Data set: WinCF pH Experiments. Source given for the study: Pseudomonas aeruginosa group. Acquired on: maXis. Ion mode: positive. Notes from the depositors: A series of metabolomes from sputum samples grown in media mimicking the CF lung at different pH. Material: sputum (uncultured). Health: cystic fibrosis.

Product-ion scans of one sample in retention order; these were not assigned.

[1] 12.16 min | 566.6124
```
180.1771 <0.14>
254.2845 <0.53>
255.2870 <0.25>
256.2596 <0.23>
258.2770 <0.16>
264.2687 <0.18>
268.3002 <0.23>
268.3336 <0.14>
282.3147 <1.00>
283.3173 <0.18>
284.2938 <0.52>
286.3105 <0.21>
511.5627 <0.15>
520.5861 <0.22>
521.5800 <0.24>
548.5236 <0.16>
564.5937 <0.15>
566.6161 <0.23>
```

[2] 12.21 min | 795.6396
```
121.0986 <0.16>
132.1007 <0.08>
164.0069 <0.14>
184.0715 <1.00>
195.0031 <0.20>
314.1743 <0.09>
358.3127 <0.09>
367.8687 <0.12>
467.5315 <0.12>
482.5219 <0.10>
490.3814 <0.09>
508.5424 <0.37>
509.5458 <0.19>
589.5528 <0.09>
653.5569 <0.10>
735.5177 <0.09>
736.5291 <0.09>
737.5381 <0.10>
```

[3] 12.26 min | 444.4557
```
109.1012 <0.09>
132.1047 <0.08>
135.0775 <0.09>
166.1000 <0.08>
167.0441 <0.08>
167.9909 <0.08>
176.0645 <0.15>
221.2223 <0.08>
239.1355 <0.07>
247.0756 <0.08>
251.0156 <0.07>
263.2062 <0.08>
291.0464 <0.08>
331.1953 <0.15>
385.2769 <0.08>
401.3483 <0.08>
442.3507 <0.08>
444.4548 <1.00>
```

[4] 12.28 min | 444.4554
```
102.1304 <0.15>
109.0745 <0.08>
111.1142 <0.08>
121.0992 <0.10>
127.1064 <0.09>
130.0976 <0.08>
205.0729 <0.08>
241.1969 <0.10>
254.1879 <0.12>
263.2744 <0.13>
279.2358 <0.08>
331.3262 <0.09>
343.2191 <0.11>
355.2132 <0.09>
374.2804 <0.13>
425.2537 <0.11>
442.4603 <0.10>
444.4589 <1.00>
```

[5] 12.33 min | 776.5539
```
123.0800 <0.14>
164.0087 <0.15>
184.0710 <1.00>
339.3004 <0.17>
361.2672 <0.17>
385.2710 <0.17>
387.2868 <0.17>
388.3301 <0.13>
389.3023 <0.23>
416.2826 <0.12>
510.5546 <0.17>
522.5853 <0.16>
525.4274 <0.13>
721.4823 <0.15>
731.4816 <0.16>
773.6294 <0.17>
774.8764 <0.17>
776.5427 <0.15>
```

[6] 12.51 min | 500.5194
```
119.0891 <0.12>
124.0851 <0.13>
158.9651 <0.13>
203.1028 <0.12>
240.2724 <0.12>
245.2615 <0.11>
254.2846 <0.20>
258.2858 <0.14>
269.3085 <0.15>
292.1850 <0.12>
309.2635 <0.14>
359.2606 <0.12>
409.4670 <0.13>
413.3416 <0.13>
497.5540 <0.30>
498.5079 <0.16>
498.5488 <0.29>
500.5167 <1.00>
```

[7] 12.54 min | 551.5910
```
227.2591 <0.22>
254.2842 <0.82>
256.2654 <0.36>
264.2628 <0.31>
267.2619 <0.35>
268.2988 <0.35>
282.3108 <0.66>
464.5213 <0.43>
474.9043 <0.21>
482.5309 <0.21>
492.5432 <0.33>
493.5535 <0.22>
508.4818 <0.21>
508.5492 <1.00>
509.5482 <0.63>
534.5517 <0.25>
548.5764 <0.25>
549.6126 <0.22>
```

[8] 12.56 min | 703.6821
```
107.0769 <0.10>
110.1268 <0.08>
124.1394 <0.09>
151.1198 <0.08>
165.1963 <0.13>
184.1026 <1.00>
279.3201 <0.08>
332.3440 <0.09>
339.3428 <0.34>
339.3752 <0.12>
340.3464 <0.11>
364.3212 <0.15>
425.3770 <0.09>
438.3777 <0.08>
496.4437 <0.12>
562.6184 <0.10>
563.6439 <0.14>
687.6765 <0.08>
```

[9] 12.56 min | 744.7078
```
125.1003 <0.16>
166.1277 <0.16>
174.8956 <0.19>
184.1030 <0.90>
185.1074 <0.31>
245.2734 <0.18>
261.2990 <0.17>
433.1118 <0.20>
495.3016 <0.16>
603.6306 <0.21>
605.6451 <1.00>
606.6530 <0.32>
709.5042 <0.21>
740.7042 <0.25>
741.6208 <0.17>
741.7261 <0.18>
742.6819 <0.25>
744.7173 <0.24>
```

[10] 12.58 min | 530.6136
```
111.0884 <0.16>
124.1056 <0.15>
125.1090 <0.12>
129.0869 <0.18>
136.1069 <0.14>
139.1573 <0.14>
149.9343 <0.12>
177.1557 <0.16>
191.1651 <0.13>
247.2478 <0.11>
252.2997 <0.14>
265.2404 <0.11>
301.2585 <0.17>
394.4039 <0.16>
459.4055 <0.16>
485.4973 <0.12>
528.6370 <1.00>
530.6147 <0.65>
```

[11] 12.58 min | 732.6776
```
123.1139 <0.05>
147.0058 <0.04>
184.1031 <1.00>
185.1094 <0.05>
283.3042 <0.12>
308.3524 <0.07>
311.3472 <0.21>
313.3363 <0.04>
314.3294 <0.04>
335.3912 <0.05>
339.3423 <0.15>
340.3443 <0.10>
341.3040 <0.04>
522.7019 <0.05>
538.6472 <0.04>
589.6392 <0.06>
600.7438 <0.04>
661.6537 <0.07>
```

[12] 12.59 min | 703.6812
```
82.9481 <0.09>
94.9978 <0.09>
104.1235 <0.16>
124.1415 <0.09>
125.1491 <0.13>
166.1243 <0.22>
184.1037 <1.00>
185.1068 <0.10>
193.1299 <0.09>
225.2689 <0.08>
235.2226 <0.08>
265.2942 <0.12>
314.2942 <0.09>
339.3438 <0.38>
340.3552 <0.10>
340.3901 <0.09>
439.2976 <0.08>
562.6136 <0.08>
```
